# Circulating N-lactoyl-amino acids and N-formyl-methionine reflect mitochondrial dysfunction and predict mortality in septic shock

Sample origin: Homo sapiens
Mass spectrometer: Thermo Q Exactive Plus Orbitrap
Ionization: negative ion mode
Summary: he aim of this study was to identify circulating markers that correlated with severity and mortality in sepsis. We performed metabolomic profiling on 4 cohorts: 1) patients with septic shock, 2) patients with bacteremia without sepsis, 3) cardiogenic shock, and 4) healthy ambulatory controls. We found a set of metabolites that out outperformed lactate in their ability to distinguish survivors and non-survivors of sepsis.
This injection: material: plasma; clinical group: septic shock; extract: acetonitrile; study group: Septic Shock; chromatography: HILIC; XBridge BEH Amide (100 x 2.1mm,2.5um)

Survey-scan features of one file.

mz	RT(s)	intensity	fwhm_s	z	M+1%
293.213	87	1.0e6	5	-	-
247.996	87	8.9e5	3	-	-
248.112	87	8.7e5	7	1	15
329.001	87	8.6e5	3	-	-
118.981	87	8.1e5	5	-	-
146.061	87	8.0e5	5	-	-
221.155	87	8.0e5	7	1	15
258.008	87	7.9e5	7	-	-
237.077	87	6.7e5	5	-	-
589.448	87	6.3e5	6	-	-
573.453	87	6.0e5	8	1	50
575.469	87	5.6e5	7	-	-
553.427	87	5.6e5	5	1	39
269.212	87	5.4e5	5	-	-
258.044	87	4.4e5	7	-	-
419.208	87	4.4e5	6	-	-
329.176	87	3.9e5	6	-	-
246.951	87	3.7e5	7	-	-
313.112	87	3.6e5	7	-	-
422.092	87	3.4e5	6	-	-
156.067	87	3.3e5	3	-	-
225.060	87	3.0e5	5	-	-
436.107	87	2.9e5	5	-	-
245.020	87	2.8e5	5	-	-
301.010	87	2.8e5	3	-	-
330.998	87	2.7e5	3	-	-
188.002	87	2.6e5	5	-	-
122.033	87	2.3e5	3	-	-
319.228	87	2.0e5	3	-	-
207.066	87	1.9e5	6	-	-
303.145	87	1.9e5	5	-	-
272.024	87	1.9e5	8	-	-
291.125	87	1.7e5	5	-	-
306.081	87	1.5e5	5	-	-
264.107	87	1.4e5	8	-	-
327.161	87	1.3e5	5	-	-
226.068	87	1.3e5	5	-	-
106.041	87	9.3e4	5	-	-
249.094	88	7.2e5	7	-	-
142.051	88	6.5e5	7	-	-
